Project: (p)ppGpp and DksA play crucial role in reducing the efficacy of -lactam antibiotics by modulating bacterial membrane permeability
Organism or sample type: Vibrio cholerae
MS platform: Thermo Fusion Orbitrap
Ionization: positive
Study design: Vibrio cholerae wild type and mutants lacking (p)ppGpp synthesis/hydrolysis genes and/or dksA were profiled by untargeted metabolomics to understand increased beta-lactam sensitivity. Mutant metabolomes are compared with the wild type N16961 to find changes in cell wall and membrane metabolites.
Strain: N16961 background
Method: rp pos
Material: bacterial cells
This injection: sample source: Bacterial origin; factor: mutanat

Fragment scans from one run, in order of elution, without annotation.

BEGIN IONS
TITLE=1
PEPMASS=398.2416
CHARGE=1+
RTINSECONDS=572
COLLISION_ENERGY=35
398.243 100
END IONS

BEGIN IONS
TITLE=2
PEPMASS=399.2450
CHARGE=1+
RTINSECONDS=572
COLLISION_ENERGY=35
83.041 1
163.984 1
249.242 1
399.246 100
END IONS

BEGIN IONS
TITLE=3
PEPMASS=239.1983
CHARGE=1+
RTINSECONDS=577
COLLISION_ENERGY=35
56.000 11
60.894 8
131.116 10
166.200 9
177.015 8
197.871 10
202.798 8
212.839 8
239.199 100
END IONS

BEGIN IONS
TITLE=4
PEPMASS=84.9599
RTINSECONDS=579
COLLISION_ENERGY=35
51.154 93
53.283 80
65.627 100
77.545 98
END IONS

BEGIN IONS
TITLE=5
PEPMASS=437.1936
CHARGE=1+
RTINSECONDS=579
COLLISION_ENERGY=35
303.122 1
437.195 100
END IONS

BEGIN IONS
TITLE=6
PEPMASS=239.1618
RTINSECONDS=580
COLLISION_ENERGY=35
57.070 26
57.944 19
58.074 17
81.070 27
91.116 20
95.086 29
149.967 21
149.987 20
149.996 26
150.006 21
179.108 27
239.163 100
END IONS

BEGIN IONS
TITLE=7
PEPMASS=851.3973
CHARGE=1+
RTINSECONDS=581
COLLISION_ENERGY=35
437.195 100
END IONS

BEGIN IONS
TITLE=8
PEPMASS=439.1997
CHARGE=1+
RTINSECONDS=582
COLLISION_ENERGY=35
84.102 1
208.853 1
285.325 1
304.124 1
306.941 1
391.954 1
393.676 1
439.201 100
END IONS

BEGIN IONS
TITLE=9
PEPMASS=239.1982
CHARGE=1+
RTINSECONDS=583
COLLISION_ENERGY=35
57.070 8
69.975 7
81.070 9
93.070 14
119.086 7
166.979 8
193.159 10
239.199 100
END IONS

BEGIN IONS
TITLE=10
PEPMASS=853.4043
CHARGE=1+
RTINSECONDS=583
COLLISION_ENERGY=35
66.906 5
90.981 5
114.964 5
129.141 5
135.041 6
136.014 5
201.235 6
310.331 5
334.785 6
380.952 6
419.794 5
437.195 86
438.199 100
439.202 57
446.688 6
529.168 5
537.303 5
545.381 5
END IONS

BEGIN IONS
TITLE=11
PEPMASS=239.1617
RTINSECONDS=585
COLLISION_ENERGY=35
50.014 5
67.055 7
68.093 5
71.952 6
79.895 5
93.070 9
94.874 6
95.086 6
111.089 6
112.982 5
193.160 9
196.975 6
239.162 100
END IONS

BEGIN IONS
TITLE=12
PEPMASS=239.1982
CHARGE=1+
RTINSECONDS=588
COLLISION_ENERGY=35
115.935 6
208.227 8
239.199 100
END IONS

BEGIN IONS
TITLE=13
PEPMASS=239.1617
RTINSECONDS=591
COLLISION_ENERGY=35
81.070 10
99.013 10
221.192 11
225.061 13
239.163 100
END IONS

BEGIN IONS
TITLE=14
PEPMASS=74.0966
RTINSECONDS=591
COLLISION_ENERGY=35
50.446 4
54.128 4
57.034 5
67.341 4
69.944 4
74.097 100
END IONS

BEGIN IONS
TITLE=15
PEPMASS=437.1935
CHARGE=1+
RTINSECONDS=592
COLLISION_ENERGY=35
303.122 2
437.195 100
END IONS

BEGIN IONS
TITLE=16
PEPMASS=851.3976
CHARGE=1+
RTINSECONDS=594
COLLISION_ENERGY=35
198.975 2
437.195 100
END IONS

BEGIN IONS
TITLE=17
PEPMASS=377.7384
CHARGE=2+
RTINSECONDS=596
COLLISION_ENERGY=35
136.932 27
154.942 20
172.953 9
179.974 4
192.957 11
197.984 9
210.968 22
228.979 5
321.211 13
339.221 4
401.180 7
429.173 9
447.183 7
457.204 59
458.207 17
475.215 100
476.219 19
489.230 6
END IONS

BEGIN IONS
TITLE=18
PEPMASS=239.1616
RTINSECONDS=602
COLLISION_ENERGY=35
57.070 14
66.041 12
81.070 18
93.070 12
98.130 11
137.096 27
224.786 11
239.162 100
END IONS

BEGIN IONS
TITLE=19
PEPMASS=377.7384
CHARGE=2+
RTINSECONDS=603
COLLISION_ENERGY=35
136.932 21
154.942 21
172.953 7
179.974 6
192.958 13
197.984 8
210.969 21
228.979 6
315.336 7
321.211 12
339.222 5
429.173 6
447.183 9
457.204 54
458.208 11
475.215 100
476.218 25
489.232 7
END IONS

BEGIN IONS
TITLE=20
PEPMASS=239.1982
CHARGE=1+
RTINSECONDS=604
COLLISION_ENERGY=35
57.924 11
95.086 15
131.827 12
134.119 12
153.171 13
162.998 11
182.873 12
239.199 100
END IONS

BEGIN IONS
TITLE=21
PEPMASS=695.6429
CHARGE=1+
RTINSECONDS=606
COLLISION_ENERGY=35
88.076 2
312.327 3
330.338 100
523.474 3
END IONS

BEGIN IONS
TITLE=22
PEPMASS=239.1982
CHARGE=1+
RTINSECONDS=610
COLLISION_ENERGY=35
58.945 8
75.964 9
81.070 10
87.071 8
119.086 17
125.029 8
167.895 8
223.828 9
239.199 100
END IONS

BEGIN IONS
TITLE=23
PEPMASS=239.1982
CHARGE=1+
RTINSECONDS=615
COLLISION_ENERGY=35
53.013 12
55.054 11
67.054 11
69.070 12
81.070 21
227.219 16
239.199 100
END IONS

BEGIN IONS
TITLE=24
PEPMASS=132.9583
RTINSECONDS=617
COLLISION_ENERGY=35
52.968 7
68.983 76
73.065 26
86.993 100
101.008 8
105.004 97
119.019 49
123.014 9
END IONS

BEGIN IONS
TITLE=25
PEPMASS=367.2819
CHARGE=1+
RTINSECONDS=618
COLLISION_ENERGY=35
76.064 1
81.070 1
87.874 1
154.165 1
163.829 1
322.313 1
367.283 100
END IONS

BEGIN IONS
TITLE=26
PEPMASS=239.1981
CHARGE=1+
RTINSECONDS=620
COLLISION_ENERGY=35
61.323 7
65.173 9
95.086 9
113.818 7
126.353 7
172.649 8
193.718 7
207.534 7
239.199 100
END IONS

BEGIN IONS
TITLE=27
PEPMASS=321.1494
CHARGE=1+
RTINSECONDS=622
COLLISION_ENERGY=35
109.895 79
149.024 100
215.118 87
231.257 80
250.185 76
295.281 88
END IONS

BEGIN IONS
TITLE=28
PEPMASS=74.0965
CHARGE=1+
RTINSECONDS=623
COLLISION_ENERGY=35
74.097 100
END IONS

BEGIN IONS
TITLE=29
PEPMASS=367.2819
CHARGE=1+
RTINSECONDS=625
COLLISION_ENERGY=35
61.937 22
68.997 22
189.061 27
193.790 24
297.090 25
311.352 24
338.355 25
346.350 23
346.375 26
367.283 100
END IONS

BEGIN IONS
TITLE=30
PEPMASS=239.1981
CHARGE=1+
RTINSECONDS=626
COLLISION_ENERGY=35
117.056 8
122.946 9
239.199 100
END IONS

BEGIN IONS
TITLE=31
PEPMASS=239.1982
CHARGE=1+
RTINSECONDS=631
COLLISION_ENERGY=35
57.941 10
93.070 9
95.086 11
131.925 11
217.955 12
239.199 100
END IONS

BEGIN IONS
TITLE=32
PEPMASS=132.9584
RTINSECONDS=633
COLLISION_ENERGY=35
68.983 64
73.065 18
81.106 7
86.993 94
91.024 10
101.009 14
105.004 100
119.020 56
END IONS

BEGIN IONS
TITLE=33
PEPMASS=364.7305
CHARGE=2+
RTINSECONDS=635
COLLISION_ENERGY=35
85.102 8
136.932 60
154.942 45
172.953 23
192.958 22
210.969 48
228.979 17
293.180 12
311.190 8
351.250 15
393.172 10
429.172 8
431.188 36
447.183 19
449.199 100
450.202 33
685.414 45
686.415 20
END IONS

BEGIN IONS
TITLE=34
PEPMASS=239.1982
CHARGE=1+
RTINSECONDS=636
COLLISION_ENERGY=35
57.070 10
71.049 8
80.028 8
95.085 8
192.847 8
239.199 100
END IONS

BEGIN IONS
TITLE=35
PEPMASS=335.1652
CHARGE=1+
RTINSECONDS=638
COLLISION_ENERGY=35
61.080 81
66.885 72
109.101 100
217.749 73
226.019 91
245.279 83
253.880 85
END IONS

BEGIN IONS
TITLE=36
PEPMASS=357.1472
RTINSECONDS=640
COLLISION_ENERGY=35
57.070 4
69.070 2
74.097 2
74.927 2
95.086 2
107.071 3
118.878 2
137.085 2
250.038 2
357.148 100
END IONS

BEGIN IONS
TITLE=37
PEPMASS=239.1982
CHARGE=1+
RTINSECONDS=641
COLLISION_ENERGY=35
57.070 12
60.017 8
77.005 8
95.086 10
180.120 7
216.134 10
239.199 100
END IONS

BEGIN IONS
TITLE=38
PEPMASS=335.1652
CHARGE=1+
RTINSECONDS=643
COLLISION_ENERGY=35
66.959 50
74.097 52
81.070 45
138.062 51
147.850 49
189.128 57
222.911 55
274.971 46
335.164 100
END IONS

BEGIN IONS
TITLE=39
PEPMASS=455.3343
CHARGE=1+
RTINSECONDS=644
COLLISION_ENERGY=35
455.336 100
END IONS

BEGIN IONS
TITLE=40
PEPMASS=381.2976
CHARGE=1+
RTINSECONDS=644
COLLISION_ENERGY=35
172.952 1
381.299 100
END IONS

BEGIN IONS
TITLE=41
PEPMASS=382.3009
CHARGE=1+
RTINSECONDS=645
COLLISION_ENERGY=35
50.039 1
136.931 1
146.994 1
154.942 1
155.834 1
191.961 1
210.969 1
214.078 1
275.008 1
335.095 1
382.302 100
END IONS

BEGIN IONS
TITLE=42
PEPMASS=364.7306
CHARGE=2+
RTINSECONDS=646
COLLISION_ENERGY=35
98.984 14
136.932 55
142.027 47
154.942 41
172.953 27
192.958 18
210.969 39
228.979 11
311.191 8
375.163 11
393.173 8
431.188 29
447.183 16
449.199 100
450.202 16
463.215 10
685.414 41
686.418 12
END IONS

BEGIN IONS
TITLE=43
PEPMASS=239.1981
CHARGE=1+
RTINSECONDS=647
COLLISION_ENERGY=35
81.070 14
119.009 11
130.987 10
222.187 12
223.900 9
239.199 100
END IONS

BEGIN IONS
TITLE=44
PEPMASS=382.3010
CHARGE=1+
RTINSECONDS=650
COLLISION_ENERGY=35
78.887 6
107.870 5
111.104 5
129.920 4
136.931 20
154.942 20
172.952 6
173.933 5
187.043 4
210.968 13
228.980 6
248.719 7
333.049 6
382.302 100
END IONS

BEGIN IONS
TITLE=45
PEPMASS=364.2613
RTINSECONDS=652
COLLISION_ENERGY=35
57.070 14
95.863 7
102.926 9
114.926 10
136.932 100
154.942 98
158.011 8
172.953 46
192.958 21
197.984 15
210.969 61
228.979 15
281.051 8
305.171 9
311.192 17
END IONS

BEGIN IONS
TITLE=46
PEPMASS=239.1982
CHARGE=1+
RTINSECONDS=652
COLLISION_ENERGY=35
57.070 11
63.042 12
114.962 13
156.971 11
159.048 10
239.199 100
END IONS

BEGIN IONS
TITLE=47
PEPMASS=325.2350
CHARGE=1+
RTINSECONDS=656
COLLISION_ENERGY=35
325.236 100
END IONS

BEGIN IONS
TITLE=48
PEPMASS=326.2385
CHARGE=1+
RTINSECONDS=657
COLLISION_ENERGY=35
51.975 3
53.043 4
59.080 3
70.055 4
71.008 4
91.033 4
98.967 3
98.985 5
139.947 4
326.240 100
END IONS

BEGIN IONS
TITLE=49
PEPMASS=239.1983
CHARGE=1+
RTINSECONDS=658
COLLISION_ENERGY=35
63.068 10
89.881 10
239.199 100
END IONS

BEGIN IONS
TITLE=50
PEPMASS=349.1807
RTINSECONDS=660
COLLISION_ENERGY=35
69.982 37
74.097 97
118.129 39
136.115 46
176.984 100
183.945 42
192.851 45
237.043 39
243.774 39
303.232 47
349.183 76
END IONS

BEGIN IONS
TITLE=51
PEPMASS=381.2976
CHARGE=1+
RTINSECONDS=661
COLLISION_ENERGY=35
381.299 100
END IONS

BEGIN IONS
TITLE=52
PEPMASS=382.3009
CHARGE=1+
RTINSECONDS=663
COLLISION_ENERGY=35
381.299 18
382.303 100
382.441 1
END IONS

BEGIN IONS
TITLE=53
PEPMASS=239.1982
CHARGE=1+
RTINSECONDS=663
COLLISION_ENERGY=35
50.041 23
64.935 23
197.979 21
239.199 100
END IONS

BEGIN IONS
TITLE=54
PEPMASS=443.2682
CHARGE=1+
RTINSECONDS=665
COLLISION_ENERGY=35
56.965 6
112.991 3
131.002 2
323.227 71
341.238 100
355.253 11
359.248 9
397.264 20
443.270 25
END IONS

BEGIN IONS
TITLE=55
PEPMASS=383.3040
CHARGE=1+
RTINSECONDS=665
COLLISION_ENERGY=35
57.070 1
160.981 1
383.305 100
END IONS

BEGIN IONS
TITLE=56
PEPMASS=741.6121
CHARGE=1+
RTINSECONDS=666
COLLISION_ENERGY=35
381.299 69
382.302 100
383.305 52
END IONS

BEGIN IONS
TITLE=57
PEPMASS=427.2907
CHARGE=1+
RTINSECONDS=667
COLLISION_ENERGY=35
115.024 3
131.020 4
133.035 21
143.020 5
161.030 100
341.306 3
343.271 4
361.280 4
409.281 3
427.292 48
END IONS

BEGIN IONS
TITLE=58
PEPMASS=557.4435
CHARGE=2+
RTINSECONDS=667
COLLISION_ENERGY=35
71.086 3
85.102 2
95.086 2
112.029 9
131.002 5
223.050 6
245.159 17
245.661 3
323.227 10
341.238 10
341.306 3
378.291 100
378.792 36
415.275 8
557.446 2
END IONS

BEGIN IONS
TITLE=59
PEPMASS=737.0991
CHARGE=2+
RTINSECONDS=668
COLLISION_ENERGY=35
71.086 4
112.029 8
131.002 4
223.050 6
245.160 12
245.661 4
323.227 7
341.237 8
378.290 100
378.792 54
379.294 9
415.275 6
475.215 3
557.396 4
557.446 12
557.901 6
557.948 11
558.450 3
END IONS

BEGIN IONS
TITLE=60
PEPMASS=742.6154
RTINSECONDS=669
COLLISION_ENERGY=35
57.070 4
67.054 4
83.086 4
95.086 9
120.966 7
164.009 10
176.993 6
195.004 100
381.299 42
382.302 85
383.305 74
384.308 29
549.492 11
551.498 4
553.511 4
571.472 7
579.538 4
601.521 7
END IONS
